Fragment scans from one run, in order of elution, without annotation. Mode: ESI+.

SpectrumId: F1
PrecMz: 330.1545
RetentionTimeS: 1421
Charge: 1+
masses: [83.112,161.011,171.120,185.054,186.132,197.181,199.214,205.123,207.090,213.184,215.009,216.217,233.179,238.119,240.131,253.307,255.230,258.164,262.016,268.282,270.224,271.116,272.183,294.350,311.249,312.224,313.215,320.326]
heights: [41,60,129,38,999,48,45,39,323,55,67,47,39,81,39,58,99,277,62,458,815,71,215,47,474,884,242,51]

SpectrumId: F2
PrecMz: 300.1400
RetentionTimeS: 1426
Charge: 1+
masses: [93.023,93.972,113.104,131.156,134.119,168.150,170.030,206.184,207.139,209.096,227.044,240.116,241.031,243.155,245.156,252.001,258.287,272.063,281.183,282.256,283.272]
heights: [67,112,103,96,54,193,50,67,53,268,107,739,70,67,201,65,242,113,158,539,999]

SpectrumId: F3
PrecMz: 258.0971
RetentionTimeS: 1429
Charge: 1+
masses: [73.964,106.137,109.121,112.993,117.156,123.125,126.002,139.092,139.961,142.067,164.177,184.142,187.204,195.038,196.071,197.233,198.073,199.037,200.024,200.967,212.104,216.246,218.019,223.252,230.207,239.209,240.047,241.128]
heights: [85,48,146,31,33,46,35,53,40,52,78,72,88,73,26,70,98,143,119,74,35,110,66,66,250,225,999,360]

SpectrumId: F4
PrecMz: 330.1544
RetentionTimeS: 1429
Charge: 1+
masses: [97.034,130.138,145.087,186.046,187.241,207.057,213.099,215.161,237.254,238.185,247.038,255.319,256.273,258.213,262.017,268.309,269.265,270.238,271.310,272.138,273.066,287.354,288.197,294.099,311.186,312.228,313.178,330.158]
heights: [26,31,44,239,17,148,25,20,42,18,18,19,26,51,42,171,43,262,32,47,33,18,40,16,99,258,48,999]

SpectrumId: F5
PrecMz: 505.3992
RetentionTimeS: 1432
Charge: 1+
masses: [252.932,253.919,319.360,333.263,357.227,370.730,386.355,387.079,389.266,406.459,437.211,438.180,444.488,445.193,446.244,447.203,456.663,459.467,460.343,463.254,469.191,470.117,474.823,486.801,488.399,496.812,497.441,505.405]
heights: [386,46,50,49,59,45,89,149,65,60,49,45,43,172,72,231,47,41,41,82,145,45,71,208,190,636,295,999]

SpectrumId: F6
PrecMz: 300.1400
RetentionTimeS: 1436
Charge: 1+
masses: [98.996,100.095,168.117,173.163,187.033,198.084,224.052,226.284,240.097,242.200,246.197,258.253,272.114,282.064,283.254,285.174]
heights: [258,91,233,137,175,183,94,259,293,150,55,245,110,211,999,82]

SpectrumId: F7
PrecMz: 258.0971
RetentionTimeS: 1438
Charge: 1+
masses: [100.129,109.080,123.125,124.120,130.102,135.094,137.117,155.120,165.192,167.938,182.109,183.050,185.988,189.073,196.106,198.117,198.870,200.029,201.165,212.162,214.113,216.211,216.985,222.195,226.214,230.138,240.104,241.107]
heights: [38,71,183,118,93,53,67,81,46,74,163,151,197,73,36,407,281,226,243,185,202,177,146,132,34,109,999,477]

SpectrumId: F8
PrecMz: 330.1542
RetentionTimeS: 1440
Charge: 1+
masses: [123.132,145.123,171.085,186.086,196.995,207.146,213.229,216.988,229.198,237.163,238.264,244.102,254.079,256.302,257.049,258.209,262.017,268.295,269.307,270.227,272.120,273.008,284.008,296.172,301.215,311.331,312.202,313.139]
heights: [45,126,52,999,55,471,86,47,100,50,215,52,108,173,47,288,157,695,208,978,299,55,47,46,65,645,827,262]

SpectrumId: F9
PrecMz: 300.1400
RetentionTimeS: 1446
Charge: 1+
masses: [148.139,169.204,215.208,232.145,239.992,241.231,241.952,245.120,254.152,264.952,282.233,283.295]
heights: [128,123,129,84,202,187,127,137,264,120,905,999]

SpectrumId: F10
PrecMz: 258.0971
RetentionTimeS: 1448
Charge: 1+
masses: [82.089,89.101,95.116,99.101,106.118,109.121,127.949,139.152,141.179,155.134,157.185,168.187,173.195,183.152,186.134,198.167,199.103,200.065,201.115,202.010,208.188,212.041,216.143,217.238,225.212,228.135,240.148,241.146]
heights: [57,159,141,68,52,100,109,98,69,94,62,177,127,437,247,910,324,313,395,111,84,148,253,101,87,196,985,999]

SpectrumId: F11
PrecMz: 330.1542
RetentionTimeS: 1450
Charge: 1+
masses: [145.160,147.921,171.038,186.029,187.039,201.944,213.249,220.250,234.211,238.263,254.196,255.062,256.269,258.134,262.228,268.242,270.238,271.034,272.038,272.894,283.277,285.170,286.308,288.290,294.048,295.113,312.180,313.230]
heights: [276,57,137,880,55,73,152,76,58,253,177,84,244,172,69,709,911,196,244,100,55,71,65,178,64,65,999,445]

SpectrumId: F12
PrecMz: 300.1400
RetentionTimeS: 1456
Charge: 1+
masses: [92.015,93.024,239.286,258.989,264.186,265.166,282.233,283.281,288.931]
heights: [84,46,159,113,164,79,999,834,357]

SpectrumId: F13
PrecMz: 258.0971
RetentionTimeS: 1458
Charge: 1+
masses: [110.950,123.135,129.137,138.102,141.111,154.029,157.170,172.198,175.057,181.984,183.218,186.137,190.171,195.141,198.087,198.867,199.912,201.125,212.119,214.099,220.025,225.952,228.253,230.191,239.199,240.254,241.218,243.278]
heights: [76,147,51,47,54,123,77,298,122,57,385,237,51,127,626,117,172,508,269,87,89,53,159,66,146,803,999,95]

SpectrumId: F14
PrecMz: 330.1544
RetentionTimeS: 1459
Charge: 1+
masses: [97.121,145.147,147.137,185.069,186.062,187.154,207.119,213.267,214.952,231.056,236.259,238.174,252.124,253.043,254.232,255.281,256.309,258.101,262.038,268.192,269.184,270.247,288.277,294.087,295.242,311.334,312.227,313.209]
heights: [66,240,70,48,849,59,433,72,122,75,56,79,114,52,47,152,208,50,52,687,240,999,86,121,70,425,802,272]

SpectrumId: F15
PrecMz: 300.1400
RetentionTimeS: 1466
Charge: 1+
masses: [168.108,214.894,225.272,242.121,243.273,245.068,265.292,268.228,282.189,283.064]
heights: [266,143,80,389,69,871,115,214,887,999]

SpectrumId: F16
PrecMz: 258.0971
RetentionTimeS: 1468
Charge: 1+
masses: [83.057,103.056,107.099,123.114,126.042,129.117,129.962,135.180,155.005,168.171,170.172,171.152,184.217,185.064,186.085,193.096,195.235,198.029,198.971,199.990,211.250,216.089,217.048,228.183,230.275,239.283,240.222,241.147]
heights: [52,49,64,60,50,110,41,85,52,104,110,127,73,111,286,90,56,723,148,224,45,89,249,138,106,51,999,636]

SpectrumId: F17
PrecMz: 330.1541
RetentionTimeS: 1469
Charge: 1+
masses: [130.132,145.098,157.117,186.068,187.026,198.137,199.156,207.147,227.215,229.210,237.032,238.295,254.169,255.261,256.214,258.082,262.192,268.284,269.262,270.155,271.137,272.129,284.161,286.133,295.046,311.199,312.293,313.239]
heights: [95,150,73,860,65,48,54,529,81,52,104,63,107,141,94,214,86,483,252,999,73,173,93,107,89,318,877,191]

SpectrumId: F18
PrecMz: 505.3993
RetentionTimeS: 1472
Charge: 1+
masses: [223.100,253.096,269.016,311.308,316.264,365.352,371.082,385.159,387.358,389.121,407.483,415.367,445.373,446.682,447.363,448.432,455.463,463.259,467.189,469.231,476.331,481.898,482.552,483.432,487.435,488.406,491.718,497.139]
heights: [95,999,129,88,60,64,125,152,153,167,125,62,188,136,216,61,62,65,71,326,75,100,83,55,712,292,60,962]

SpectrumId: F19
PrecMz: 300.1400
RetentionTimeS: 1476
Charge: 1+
masses: [168.021,172.180,173.116,180.112,196.110,208.197,211.204,226.107,232.174,239.101,240.256,241.123,242.176,244.133,244.938,257.049,259.139,265.028,267.790,282.231,283.224]
heights: [75,106,94,126,213,67,77,224,104,87,241,114,105,72,112,273,145,150,297,588,999]

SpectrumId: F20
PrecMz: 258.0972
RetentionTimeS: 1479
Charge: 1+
masses: [59.001,95.096,106.100,109.148,131.109,156.125,159.165,171.069,175.167,181.091,186.002,187.117,194.189,197.010,198.048,199.202,199.968,213.887,216.154,217.096,217.986,220.143,222.226,223.185,230.236,239.237,240.103,241.117]
heights: [40,79,272,177,28,36,69,58,24,49,159,21,75,42,346,335,216,100,254,89,57,43,116,93,211,138,999,487]

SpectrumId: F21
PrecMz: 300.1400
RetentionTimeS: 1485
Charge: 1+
masses: [123.133,126.150,167.075,171.059,184.055,199.102,200.239,225.030,231.921,239.132,240.060,253.075,254.251,256.247,258.257,259.766,282.199]
heights: [119,69,230,74,368,142,55,171,124,202,999,454,134,139,117,117,993]

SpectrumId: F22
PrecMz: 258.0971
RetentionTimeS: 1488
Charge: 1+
masses: [96.054,111.047,126.031,131.116,135.126,137.114,142.018,145.156,165.191,170.194,180.173,186.016,190.116,198.107,199.003,199.984,212.150,216.207,217.160,220.046,230.121,234.244,240.005,241.108,242.176]
heights: [57,72,33,48,151,34,65,77,84,104,68,62,110,332,281,387,199,341,60,90,107,107,999,590,70]

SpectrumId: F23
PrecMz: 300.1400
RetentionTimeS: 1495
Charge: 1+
masses: [107.063,123.128,151.910,168.108,170.089,185.117,226.033,238.262,240.189,245.209,253.834,263.833,283.227]
heights: [332,117,133,653,416,250,119,311,243,466,647,269,999]

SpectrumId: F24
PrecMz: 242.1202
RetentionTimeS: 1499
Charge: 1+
masses: [59.003,153.132,156.172,166.114,180.118,181.204,182.039,183.077,189.214,198.170,199.227,200.084,206.190,207.939,210.156,213.951,224.161,225.269]
heights: [27,24,130,30,92,131,999,498,59,46,43,525,80,50,54,186,530,278]

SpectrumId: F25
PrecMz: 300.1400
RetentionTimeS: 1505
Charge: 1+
masses: [87.086,102.010,106.120,109.122,161.174,168.182,193.087,213.028,215.920,221.278,225.266,231.937,245.099,253.318,270.205,272.107,282.253,283.171]
heights: [53,96,30,313,96,71,39,54,57,67,60,155,73,82,39,77,999,558]

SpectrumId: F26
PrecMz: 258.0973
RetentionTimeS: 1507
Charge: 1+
masses: [90.097,93.099,95.090,131.023,141.128,145.101,146.089,152.108,153.094,156.155,158.071,161.112,165.171,168.116,177.184,182.047,185.105,195.187,199.031,199.918,212.179,213.088,215.130,217.194,223.102,230.280,240.133,241.099]
heights: [123,93,81,83,122,88,116,108,49,111,95,104,66,119,115,102,185,127,188,140,111,296,164,140,162,265,940,999]

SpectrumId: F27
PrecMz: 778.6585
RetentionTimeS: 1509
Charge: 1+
masses: [731.531,743.568,760.643,761.571]
heights: [39,999,104,269]

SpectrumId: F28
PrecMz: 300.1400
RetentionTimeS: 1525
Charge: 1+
masses: [122.084,139.874,151.145,177.182,180.193,206.106,215.093,219.204,232.256,236.017,242.295,243.085,254.238,282.140,283.221,300.142]
heights: [29,16,64,62,89,59,60,49,71,36,38,98,66,600,214,999]

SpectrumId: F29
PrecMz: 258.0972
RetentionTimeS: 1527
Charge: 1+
masses: [80.905,95.074,114.082,123.065,126.093,135.034,138.096,145.172,153.185,156.870,158.110,161.182,167.192,168.198,181.949,184.164,186.053,197.954,199.050,199.980,201.148,210.008,214.252,223.151,226.224,240.062,241.158,243.188]
heights: [78,51,55,56,47,41,46,28,32,45,183,114,47,44,41,84,120,183,167,141,318,38,51,63,47,999,813,63]

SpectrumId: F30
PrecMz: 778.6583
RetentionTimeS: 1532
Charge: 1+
masses: [731.514,743.507,760.685,761.553,763.114]
heights: [41,999,92,263,24]

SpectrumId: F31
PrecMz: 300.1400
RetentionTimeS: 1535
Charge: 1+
masses: [81.085,133.949,141.096,168.044,189.123,208.095,241.303,242.160,244.156,245.106,256.113,265.089,274.914,282.208,283.273]
heights: [222,94,133,281,315,216,132,312,116,396,119,71,165,999,879]

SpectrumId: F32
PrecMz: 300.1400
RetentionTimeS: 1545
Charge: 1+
masses: [168.138,186.043,190.117,228.018,238.752,242.065,254.242,258.011,282.279,283.301]
heights: [175,133,43,96,138,67,43,80,429,999]

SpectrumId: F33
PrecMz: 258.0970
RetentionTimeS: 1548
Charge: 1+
masses: [85.081,104.120,110.142,130.168,137.108,155.199,157.015,158.031,160.106,164.208,165.089,168.139,172.090,173.224,198.219,199.051,200.012,201.149,214.137,215.123,216.194,217.066,226.229,228.147,230.271,239.208,240.277,241.198]
heights: [68,97,55,56,116,71,63,117,63,73,177,112,52,176,964,503,448,216,75,149,313,304,41,42,364,270,685,999]

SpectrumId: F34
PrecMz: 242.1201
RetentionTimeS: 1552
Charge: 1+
masses: [81.011,106.080,109.113,126.060,140.097,142.053,143.172,154.164,179.089,181.938,183.161,185.099,197.084,198.230,200.088,204.012,210.187,212.198,214.099,223.104,224.181,225.196]
heights: [35,20,27,35,41,36,32,136,45,999,416,27,104,52,592,55,61,41,44,48,477,259]

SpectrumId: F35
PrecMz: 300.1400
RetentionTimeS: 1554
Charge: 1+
masses: [99.099,160.063,168.076,236.080,240.063,273.241,282.319,283.133,284.762]
heights: [84,187,125,256,371,131,999,356,245]

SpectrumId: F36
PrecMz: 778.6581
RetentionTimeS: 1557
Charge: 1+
masses: [731.547,743.569,760.746,761.568,762.557]
heights: [52,999,123,213,26]

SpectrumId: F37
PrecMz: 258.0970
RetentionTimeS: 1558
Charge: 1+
masses: [72.058,111.020,113.135,137.164,140.110,145.175,145.873,153.156,154.086,158.009,170.098,180.988,190.990,198.028,200.106,201.136,212.247,213.133,215.172,216.119,222.210,223.118,230.281,239.948,241.121]
heights: [184,23,52,90,84,60,52,23,119,114,114,43,42,461,334,193,212,60,184,220,37,50,324,714,999]

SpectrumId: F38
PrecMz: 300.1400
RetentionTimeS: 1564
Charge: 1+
masses: [93.077,171.016,200.070,232.104,240.164,241.168,242.039,245.085,253.999,258.190,265.264,282.185,283.185]
heights: [143,228,189,331,597,53,480,375,93,274,147,999,892]

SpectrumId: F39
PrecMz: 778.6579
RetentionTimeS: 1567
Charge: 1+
masses: [507.423,731.603,743.583,760.739,761.580,762.476]
heights: [27,50,999,170,266,26]

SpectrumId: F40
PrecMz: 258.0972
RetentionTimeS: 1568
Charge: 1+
masses: [71.087,72.084,76.015,99.123,109.126,116.101,129.023,135.100,168.123,173.186,181.115,183.218,185.115,187.116,198.075,200.002,201.009,205.211,212.257,215.186,216.096,216.970,225.175,226.268,227.258,240.166,241.092,242.153]
heights: [32,48,42,117,52,55,55,86,217,47,71,399,42,187,683,224,123,69,174,201,182,42,48,77,40,999,954,49]

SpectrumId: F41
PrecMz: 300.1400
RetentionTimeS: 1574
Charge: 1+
masses: [110.001,180.028,186.127,198.089,198.947,214.183,228.247,240.090,241.295,242.024,245.105,259.269,282.171,283.222]
heights: [69,101,63,110,119,56,103,117,143,211,292,95,481,999]

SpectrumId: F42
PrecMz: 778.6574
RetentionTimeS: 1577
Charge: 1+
masses: [507.403,731.622,743.600,760.699,761.624,762.622]
heights: [36,63,999,128,231,21]

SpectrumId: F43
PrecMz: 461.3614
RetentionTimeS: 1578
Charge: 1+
masses: [83.076,85.096,97.110,99.062,113.108,141.071,148.970,155.105,167.055,209.010,277.193,289.023,303.072,307.102,321.108,401.210,443.330,452.816]
heights: [52,388,20,450,61,764,126,590,22,36,25,999,828,385,325,32,85,29]

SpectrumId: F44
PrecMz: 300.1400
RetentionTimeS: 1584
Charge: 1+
masses: [109.043,118.064,153.026,200.055,223.192,239.913,243.023,245.130,254.178,257.128,265.174,282.300,282.914]
heights: [139,234,307,154,202,162,129,407,174,106,221,999,88]

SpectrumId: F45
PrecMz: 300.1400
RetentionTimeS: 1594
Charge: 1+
masses: [81.104,93.096,106.112,127.064,155.044,168.020,189.220,198.055,226.080,240.086,242.126,245.178,257.138,269.107,282.213,283.201]
heights: [63,136,71,33,241,93,112,54,311,243,129,68,45,153,768,999]

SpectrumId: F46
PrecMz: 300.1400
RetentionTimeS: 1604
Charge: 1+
masses: [127.109,186.165,200.256,240.189,242.047,243.226,243.874,245.089,256.863,258.041,282.081,283.224,300.142]
heights: [25,189,26,105,99,49,60,70,123,156,241,379,999]

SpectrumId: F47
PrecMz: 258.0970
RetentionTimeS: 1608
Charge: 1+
masses: [93.108,96.124,104.081,106.133,136.997,145.129,147.168,155.043,158.167,167.986,169.152,172.191,175.148,177.196,190.892,198.133,200.111,201.178,202.127,215.107,217.225,218.086,221.083,223.167,229.089,230.201,240.175,241.091]
heights: [92,88,160,126,55,65,65,217,46,80,116,280,94,129,77,610,225,147,109,180,78,79,125,47,52,276,914,999]

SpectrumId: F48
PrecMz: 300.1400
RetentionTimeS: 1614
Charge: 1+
masses: [86.097,87.040,99.070,106.100,169.130,182.187,206.136,207.159,210.092,239.988,242.050,245.189,283.197]
heights: [143,134,381,435,232,580,501,765,214,862,622,999,437]

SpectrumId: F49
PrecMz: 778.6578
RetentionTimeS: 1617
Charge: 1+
masses: [731.511,743.520,760.750,761.614,762.670]
heights: [46,999,151,233,23]

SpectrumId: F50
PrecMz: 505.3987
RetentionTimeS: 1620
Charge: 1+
masses: [174.019,206.260,235.144,253.026,254.041,266.967,269.085,321.117,329.188,365.313,370.960,379.289,384.831,386.998,389.070,417.238,437.019,445.213,446.288,447.195,469.291,470.223,478.160,487.277,488.338,489.205,496.735,497.427]
heights: [30,31,43,999,88,180,82,32,31,42,27,29,55,33,41,65,40,155,43,56,99,49,35,334,248,31,254,113]

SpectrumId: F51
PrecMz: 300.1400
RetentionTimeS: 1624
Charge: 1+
masses: [88.002,128.866,209.117,225.146,239.263,245.161,282.219,283.105]
heights: [60,163,151,91,155,75,119,999]

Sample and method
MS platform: LTQ Velos ETD
This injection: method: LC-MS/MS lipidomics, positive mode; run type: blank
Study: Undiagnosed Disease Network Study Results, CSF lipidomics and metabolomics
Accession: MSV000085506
